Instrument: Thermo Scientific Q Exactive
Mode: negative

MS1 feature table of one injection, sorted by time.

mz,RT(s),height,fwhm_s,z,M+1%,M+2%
293.999,926,5.4e4,7,-,-,-
540.912,926,4.1e4,9,-,-,-
236.952,926,2.8e5,6,-,-,-
159.939,926,7.6e4,6,-,-,-
262.955,926,6.1e4,13,-,-,-
392.937,926,5.3e4,12,-,-,-
240.019,926,4.1e4,8,-,-,-
89.024,927,3.4e5,3,-,-,-
258.986,927,1.5e5,19,-,-,-
160.935,927,1.1e5,5,-,-,-
141.966,927,1.1e5,4,-,-,-
135.971,927,9.6e4,8,-,-,-
115.920,927,9.2e4,12,-,-,-
195.905,927,8.1e4,5,-,-,-
176.044,927,7.5e4,28,-,-,-
82.003,927,7.4e4,5,-,-,-
171.957,927,6.4e4,57,-,-,-
118.927,927,6.2e4,6,-,-,-
164.978,927,5.0e4,8,-,-,-
77.015,927,4.9e4,14,-,-,-
287.977,927,4.6e4,10,-,-,-
237.952,927,4.0e4,5,-,-,-
117.928,928,2.4e5,6,-,-,-
270.942,928,1.8e5,46,-,-,-
222.914,928,1.8e5,6,-,-,-
96.976,928,1.3e5,8,-,-,-
99.926,928,1.2e5,11,-,-,-
188.939,928,7.3e4,39,-,-,-
76.970,928,1.7e5,5,-,-,-
98.975,928,7.4e4,4,-,-,-
180.932,928,6.3e4,9,-,-,-
147.022,928,4.8e4,6,-,-,-
183.069,928,4.4e4,17,-,-,-
141.036,929,1.9e5,6,-,-,-
158.989,929,9.9e4,45,-,-,-
99.038,929,8.6e4,4,-,-,-
141.000,929,1.3e5,6,-,-,-
205.867,929,4.6e4,7,-,-,-
198.965,929,4.0e4,16,-,-,-
256.995,930,7.1e4,73,-,-,-
